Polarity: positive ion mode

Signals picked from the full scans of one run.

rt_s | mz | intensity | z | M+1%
99 | 118.031 | 2.8e2 | 1 | 9
101 | 332.996 | 1.8e2 | - | -
111 | 332.131 | 6.9e2 | 1 | 19
114 | 307.079 | 2.0e2 | 2 | 25
119 | 132.101 | 2.1e2 | 1 | 7
121 | 121.063 | 2.4e2 | - | -
124 | 132.101 | 2.1e2 | 1 | 9
131 | 180.088 | 1.7e2 | - | -
133 | 347.011 | 2.6e2 | - | -
134 | 132.041 | 1.8e3 | - | -
134 | 374.054 | 6.9e2 | 1 | 16
134 | 747.106 | 5.3e2 | 1 | 29
135 | 667.149 | 2.1e3 | 1 | 29
135 | 294.097 | 2.1e3 | 1 | 17
135 | 1094.122 | 2.9e2 | 1 | 49
135 | 133.052 | 2.6e2 | - | -
135 | 134.045 | 2.3e2 | 1 | 10
135 | 960.245 | 2.1e2 | 1 | 43
135 | 132.328 | 2.0e2 | - | -
135 | 1041.203 | 1.8e2 | 1 | 92
138 | 427.975 | 1.8e2 | 1 | 28
139 | 538.127 | 5.4e2 | 1 | 27
145 | 226.068 | 4.3e2 | 1 | 13
146 | 210.074 | 2.5e2 | - | -
153 | 240.049 | 2.3e2 | 1 | 12
154 | 166.082 | 5.8e2 | - | -
165 | 125.022 | 2.3e2 | 1 | 10
194 | 205.096 | 1.7e2 | - | -
195 | 188.069 | 4.0e2 | - | -
201 | 414.157 | 1.0e3 | - | -
201 | 252.106 | 9.0e2 | 1 | 15
202 | 369.109 | 6.7e2 | 1 | 22
202 | 202.124 | 3.8e2 | - | -
202 | 130.063 | 3.8e2 | 1 | 14
202 | 422.019 | 1.9e2 | 1 | 42
202 | 502.986 | 2.2e2 | 1 | 27
202 | 208.062 | 1.9e2 | - | -
224 | 741.223 | 7.0e2 | 1 | 38
224 | 773.214 | 2.5e2 | 1 | 36
224 | 595.165 | 2.1e2 | 1 | 29
230 | 664.110 | 4.3e2 | - | -
230 | 440.039 | 3.2e2 | - | -
230 | 665.115 | 3.1e2 | - | -
230 | 441.048 | 3.1e2 | - | -
230 | 386.119 | 2.6e2 | - | -
230 | 795.230 | 2.4e2 | 1 | 46
230 | 411.085 | 2.2e2 | - | -
230 | 790.277 | 2.0e2 | - | -
230 | 207.054 | 1.2e3 | - | -
230 | 225.072 | 1.1e3 | - | -
230 | 208.071 | 3.5e2 | - | -
230 | 404.152 | 2.5e2 | - | -
230 | 224.067 | 1.9e2 | - | -
233 | 400.122 | 1.7e2 | 1 | 35
233 | 160.075 | 3.4e2 | 1 | 14
238 | 207.063 | 5.0e2 | - | -
238 | 404.152 | 4.4e2 | - | -
239 | 757.219 | 1.3e3 | 1 | 36
239 | 225.074 | 3.6e2 | 1 | 13
239 | 440.039 | 2.2e2 | - | -
240 | 207.138 | 1.8e2 | - | -
256 | 595.163 | 8.1e2 | 1 | 34
260 | 236.181 | 5.2e2 | - | -
268 | 237.067 | 5.3e2 | - | -
268 | 399.119 | 5.1e2 | 1 | 21
268 | 799.338 | 1.7e2 | - | -
268 | 160.075 | 4.2e2 | 1 | 16
268 | 130.065 | 1.8e2 | - | -
276 | 579.167 | 1.3e3 | 1 | 29
277 | 433.109 | 7.8e2 | 1 | 28
294 | 207.052 | 1.5e3 | - | -
294 | 1075.162 | 6.4e2 | 1 | 47
294 | 735.084 | 5.0e2 | 1 | 39
294 | 1045.207 | 3.2e2 | 1 | 51
294 | 1415.251 | 2.8e2 | 1 | 58
294 | 698.194 | 2.6e2 | 1 | 33
294 | 705.125 | 2.5e2 | 1 | 33
294 | 175.038 | 2.4e2 | 1 | 17
294 | 323.072 | 2.1e2 | - | -
294 | 207.415 | 1.9e2 | - | -
294 | 703.145 | 1.7e2 | - | -
294 | 647.123 | 1.0e3 | 1 | 33
294 | 340.075 | 6.6e2 | - | -
294 | 1075.170 | 5.8e2 | 1 | 52
294 | 208.072 | 4.7e2 | - | -
294 | 341.083 | 3.2e2 | 1 | 20
294 | 1074.161 | 2.2e2 | - | -
294 | 325.055 | 2.0e2 | 1 | 28
294 | 225.077 | 2.0e2 | - | -
299 | 207.058 | 1.1e3 | - | -
299 | 358.111 | 3.8e2 | 1 | 19
299 | 435.025 | 2.5e2 | - | -
299 | 395.004 | 2.0e2 | 1 | 28
299 | 734.076 | 1.7e2 | - | -
325 | 575.174 | 5.4e2 | 1 | 30
325 | 465.096 | 1.7e2 | - | -
355 | 236.114 | 2.7e2 | 1 | 17
451 | 158.962 | 2.6e2 | - | -
536 | 387.176 | 1.1e3 | 1 | 30
536 | 418.221 | 2.5e2 | - | -
